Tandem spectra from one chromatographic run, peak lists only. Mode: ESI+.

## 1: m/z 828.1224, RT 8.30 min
104.1060 32
184.0726 73
190.1065 21
346.1851 77
373.2071 34
386.2177 56
395.2147 23
412.2300 26
466.2786 121
536.3198 1000
538.3355 366
572.3049 61
664.2234 33

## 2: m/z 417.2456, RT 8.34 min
109.0638 408
121.1006 339
123.0794 340
133.1004 350
135.0794 508
147.1157 380
149.0949 339
159.1154 455
161.0958 619
161.1319 345
163.1107 345
171.1157 380
177.0901 376
187.1103 413
189.0891 332
193.1210 447
199.1110 345
211.1316 876
243.1355 354
249.0742 1000
253.1570 417
255.1726 419
297.1465 461
311.1616 329
339.1565 434
357.1662 443
357.2039 465
363.1903 342
371.2187 422
373.1940 460
381.1620 413
381.2026 460
385.1599 403
399.2185 694
399.2530 527
407.9957 362

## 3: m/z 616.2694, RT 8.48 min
59.0494 36
91.9567 22
97.0649 21
104.1070 63
117.0909 50
132.1019 36
144.1019 26
147.0806 31
151.0755 29
184.0742 50
200.1280 20
221.1515 22
236.1484 480
270.2808 30
452.3365 37
470.3456 483
488.3561 1000
518.3766 51
524.3464 41
557.1616 323
558.1663 29
616.2709 90

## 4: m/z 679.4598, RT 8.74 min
104.1063 21
124.9992 6
184.0725 149
185.0760 6
679.4573 1000

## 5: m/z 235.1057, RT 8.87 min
111.0532 217
151.0385 570
152.0418 23
235.1055 1000

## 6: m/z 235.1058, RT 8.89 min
111.0531 172
151.0385 461
152.0418 14
235.1054 1000

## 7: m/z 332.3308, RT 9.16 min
91.0537 107
119.0849 1000
136.1115 253
156.1738 88
158.1902 40
184.2050 77
186.2201 27
192.1505 21
212.2364 275
214.2520 48
240.2676 161

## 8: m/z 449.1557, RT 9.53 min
109.0643 20
145.1009 20
155.0102 28
208.0641 37
243.0468 21
257.0631 27
313.2714 24
365.0838 25
383.0968 51
403.1220 198
408.1271 135
421.1330 732
426.1382 1000
444.1488 770
449.1556 204

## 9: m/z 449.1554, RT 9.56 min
95.0850 40
109.1010 23
136.9999 36
145.1012 24
155.0101 68
211.0372 25
243.0478 25
257.0615 32
271.0780 29
313.2720 59
365.0840 35
383.0955 48
403.1221 189
408.1272 112
421.1332 812
426.1385 1000
444.1494 831
445.1701 24
449.1532 176

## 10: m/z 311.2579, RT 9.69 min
55.0539 24
57.0331 25
57.0695 42
67.0537 17
69.0695 145
71.0851 71
81.0694 47
83.0851 277
84.0882 10
85.1007 46
93.0693 19
95.0851 52
97.0644 34
97.1007 313
98.1038 11
101.0590 7
107.0851 31
109.1006 30
111.0799 22
111.1164 113
121.1008 68
123.1163 25
125.0956 22
125.1321 27
129.0542 10
135.1164 71
137.1322 14
139.1113 28
149.1320 41
153.1270 16
163.1473 22
177.1633 11
219.2097 21
237.1097 9
237.2206 14
311.2599 1000

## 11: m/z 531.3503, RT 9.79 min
530.4405 71
531.3487 1000

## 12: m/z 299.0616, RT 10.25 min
57.9336 291
73.9680 337
97.1001 496
109.1002 746
122.9568 302
123.1160 430
159.1152 294
174.1981 272
177.0888 492
187.1106 456
188.2197 294
195.0272 295
197.0945 332
201.1257 351
211.1464 808
221.1315 281
225.1620 584
229.1217 315
229.1586 280
239.1053 598
239.1417 853
239.1775 493
243.1377 466
248.2290 286
253.1928 511
258.9366 317
262.9052 349
267.1374 545
271.1671 323
281.1528 729
281.1873 1000

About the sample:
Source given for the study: environmental samples
Mass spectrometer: LTQ Orbitrap Elite
Sample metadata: material: seawater or river water, PPL solid-phase extract
Title: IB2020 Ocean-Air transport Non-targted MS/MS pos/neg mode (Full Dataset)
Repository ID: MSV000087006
